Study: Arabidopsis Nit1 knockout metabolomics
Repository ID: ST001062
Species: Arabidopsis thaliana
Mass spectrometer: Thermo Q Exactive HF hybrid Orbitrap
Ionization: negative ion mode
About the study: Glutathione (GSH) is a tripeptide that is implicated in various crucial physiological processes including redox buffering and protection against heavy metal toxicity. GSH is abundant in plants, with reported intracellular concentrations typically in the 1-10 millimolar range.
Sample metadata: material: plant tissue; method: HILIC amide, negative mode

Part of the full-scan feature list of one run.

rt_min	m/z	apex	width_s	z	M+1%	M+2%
9.09	335.026	4.6e5	4	-	-	-
9.09	290.069	4.3e5	4	-	-	-
9.09	225.004	4.2e5	5	-	-	-
9.09	474.147	4.2e5	4	1	11	-
9.09	353.036	4.1e5	9	-	-	-
9.09	233.030	3.5e5	3	-	-	-
9.09	403.055	3.3e5	4	-	-	-
9.09	209.030	3.3e5	4	-	-	-
9.09	355.034	3.3e5	2	-	-	-
9.09	201.040	3.2e5	4	-	-	-
9.09	462.134	3.1e5	3	-	-	-
9.09	291.036	3.1e5	4	-	-	-
9.09	353.019	3.0e5	2	-	-	-
9.09	503.174	2.7e5	4	-	-	-
9.09	165.078	2.6e5	7	-	-	-
9.09	272.992	2.6e5	3	-	-	-
9.09	231.955	2.6e5	4	-	-	-
9.09	317.015	2.5e5	3	-	-	-
9.09	247.046	2.5e5	4	-	-	-
9.11	187.119	3.4e6	3	1	9	-
9.11	218.012	4.6e5	4	-	-	-
9.12	217.008	7.9e5	6	-	-	-
9.12	118.997	3.9e5	9	-	-	-
9.13	203.019	1.3e6	4	1	6	-
9.13	404.105	2.7e5	3	-	-	-
9.14	250.093	4.6e5	3	-	-	-
9.14	266.088	3.5e5	7	-	-	-
9.14	189.051	2.6e5	3	-	-	-
9.15	233.151	2.5e6	3	1	8	-
9.15	262.057	9.0e5	2	1	7	-
9.15	297.083	4.3e5	3	1	14	-
9.15	173.129	3.0e5	5	-	-	-
9.15	245.054	2.6e5	3	-	-	-
9.16	91.002	1.9e6	19	-	-	-
9.17	405.092	7.2e5	3	1	13	-
9.17	230.007	4.0e5	3	-	-	-
9.17	293.028	3.9e5	9	-	-	-
9.17	274.105	3.5e5	2	-	-	-
9.18	182.012	1.6e6	3	1	5	4
9.18	101.023	9.1e5	7	-	-	-
9.18	391.076	8.8e5	8	1	16	-
9.18	196.894	6.1e5	8	-	-	-
9.18	168.980	5.6e5	6	-	-	-
9.18	166.974	4.3e5	6	-	-	-
9.18	272.993	2.8e5	5	1	23	-
9.18	335.039	2.5e5	8	-	-	-
9.19	172.061	1.5e6	3	1	8	-
9.19	461.152	7.0e5	2	1	21	-
9.20	513.123	1.0e6	3	1	18	-
9.20	280.036	6.6e5	11	-	-	-
9.20	140.011	4.3e5	4	-	-	-
9.20	176.926	3.8e5	4	-	-	-
9.20	142.974	2.8e5	5	-	-	-
9.21	254.070	2.7e5	3	-	-	-
9.22	158.924	4.2e5	6	-	-	-
9.22	390.901	2.9e5	5	-	-	-
9.23	473.152	7.8e5	3	1	18	-
9.23	301.020	5.8e5	8	1	15	-
9.23	140.011	4.3e5	2	-	-	-
9.23	216.928	3.6e5	11	-	-	-
9.24	475.990	8.6e5	8	1	8	-
9.24	314.906	8.4e5	8	-	-	-
9.24	412.883	7.1e5	7	-	-	-
9.24	406.076	6.3e5	6	-	-	-
9.24	174.937	5.5e5	2	-	-	-
9.24	573.967	3.3e5	7	-	-	-
9.25	96.959	9.4e5	4	-	-	-
9.25	159.964	8.0e5	12	-	-	-
9.25	96.951	4.6e5	6	-	-	-
9.28	378.013	3.2e5	11	-	-	-
9.28	263.018	3.4e5	9	-	-	-
9.28	263.041	3.0e5	3	-	-	-
9.28	261.073	2.6e5	5	1	8	-
9.29	228.064	3.4e6	14	1	6	-
9.29	128.034	1.9e6	19	1	6	-
9.29	293.045	1.5e6	2	1	22	5
9.29	168.042	1.5e6	15	-	-	-
9.29	308.099	1.2e6	8	1	14	2
9.29	300.049	7.7e5	6	-	-	-
9.29	273.025	4.1e5	3	1	10	-
9.29	201.051	3.5e5	4	-	-	-
9.29	369.085	3.4e5	5	1	6	-
9.29	87.007	3.3e5	3	-	-	-
9.29	209.030	3.2e5	6	-	-	-
9.29	398.026	3.2e5	5	-	-	-
9.29	111.008	2.7e5	7	-	-	-
9.30	252.039	1.3e6	4	1	6	-
9.30	89.023	4.0e5	12	-	-	-
9.30	71.012	3.2e5	7	-	-	-
9.30	105.018	2.8e5	6	-	-	-
9.30	88.987	2.7e5	19	-	-	-
9.30	455.990	2.6e5	4	-	-	-
9.31	115.003	1.8e6	6	1	4	-
9.31	101.023	9.4e5	3	1	6	-
9.31	203.067	8.6e5	3	1	7	-
9.31	88.039	5.2e5	21	-	-	-
9.31	276.988	4.7e5	4	-	-	-
9.31	275.089	3.2e5	3	-	-	-
9.31	217.058	2.5e5	3	-	-	-
9.34	78.958	1.2e6	3	-	-	-
